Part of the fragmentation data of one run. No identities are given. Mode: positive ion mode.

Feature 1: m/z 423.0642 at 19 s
- +++ >50%: 365.1054
- ++ 15-50%: 203.0518 185.0417
- + <15%: 366.1063 244.0790

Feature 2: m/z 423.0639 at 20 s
- +++ >50%: 113.0339 365.1033 244.0799 203.0521
- ++ 15-50%: 185.0411
- + <15%: 245.0794 366.1113 133.0482 246.0651

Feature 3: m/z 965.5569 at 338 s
- +++ >50%: 116.0701 229.1544
- ++ 15-50%: 229.1181 211.1424 183.1482 559.8403 201.1234 269.1257 316.1494 697.3569

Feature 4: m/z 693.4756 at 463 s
- +++ >50%: 693.4758
- + <15%: 184.0739 513.3544

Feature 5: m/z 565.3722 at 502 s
- +++ >50%: 565.3702
- + <15%: 282.2764

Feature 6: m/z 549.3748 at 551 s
- +++ >50%: 549.3759
- + <15%: 211.0909 267.1223 547.3744

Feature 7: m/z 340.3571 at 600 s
- +++ >50%: 340.3584
- + <15%: 88.0754

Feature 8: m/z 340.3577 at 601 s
- +++ >50%: 340.3594
- + <15%: 88.0766 338.3482

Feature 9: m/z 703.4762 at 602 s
- +++ >50%: 703.4738
- + <15%: 531.3705 421.2217 211.0944 515.3734 227.1247 203.0525

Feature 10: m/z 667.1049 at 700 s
- +++ >50%: 667.1059
- + <15%: 651.7767 591.3686

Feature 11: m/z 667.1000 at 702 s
- +++ >50%: 667.1030
- + <15%: 665.5367 651.4443

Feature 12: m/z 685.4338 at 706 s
- +++ >50%: 685.4360
- + <15%: 683.4280

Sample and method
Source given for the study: food metagenome
Acquired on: maXis
This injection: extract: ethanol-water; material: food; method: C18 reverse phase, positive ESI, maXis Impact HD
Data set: GFOP - Food - Plate1-26;28
Tags: Food, Global FoodOmics, GFOP, Beverage
Accession: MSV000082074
